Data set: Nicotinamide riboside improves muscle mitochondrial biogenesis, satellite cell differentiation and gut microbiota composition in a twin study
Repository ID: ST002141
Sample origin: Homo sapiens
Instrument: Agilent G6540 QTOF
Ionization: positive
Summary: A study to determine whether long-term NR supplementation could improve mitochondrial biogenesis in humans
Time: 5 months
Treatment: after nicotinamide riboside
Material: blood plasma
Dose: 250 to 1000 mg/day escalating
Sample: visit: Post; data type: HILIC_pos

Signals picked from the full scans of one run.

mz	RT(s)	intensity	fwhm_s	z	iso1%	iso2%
365.106	379	2.4e3	4	-	-	-
151.048	379	2.3e3	2	-	-	-
347.064	379	2.2e3	4	-	-	-
315.127	379	2.2e3	2	-	-	-
477.160	379	1.8e3	3	-	-	-
159.149	379	1.7e3	4	-	-	-
152.032	379	1.3e3	3	-	-	-
488.130	379	1.3e3	2	-	-	-
514.107	379	1.3e3	2	-	-	-
369.047	379	1.2e3	4	-	-	-
331.092	379	1.1e3	4	-	-	-
337.110	379	1.1e3	3	-	-	-
510.111	379	1.1e3	2	-	-	-
646.088	379	7.6e2	2	-	-	-
129.065	379	7.5e2	5	-	-	-
540.233	379	7.5e2	4	-	-	-
416.148	379	6.2e2	6	-	-	-
371.048	379	5.6e2	4	-	-	-
225.128	379	5.0e2	12	-	-	-
432.118	379	4.1e2	7	-	-	-
495.136	379	4.1e2	2	-	-	-
184.145	379	2.2e3	9	-	-	-
359.091	379	1.0e3	5	-	-	-
809.524	379	9.9e2	5	-	-	-
230.118	379	7.8e2	4	-	-	-
578.100	379	4.9e2	2	-	-	-
155.081	380	4.4e2	20	-	-	-
158.153	381	9.5e2	8	-	-	-
210.159	381	7.6e2	3	-	-	-
142.097	381	5.6e2	7	-	-	-
165.111	381	4.6e2	7	-	-	-
174.126	381	4.2e2	7	-	-	-
243.287	381	5.9e2	7	-	-	-
170.129	381	5.2e2	8	-	-	-
156.113	381	5.1e2	6	-	-	-
424.363	382	1.2e3	24	-	-	-
383.395	382	9.1e2	6	-	-	-
650.855	382	5.7e2	4	-	-	-
141.066	382	5.7e2	18	-	-	-
195.185	382	5.3e2	12	-	-	-
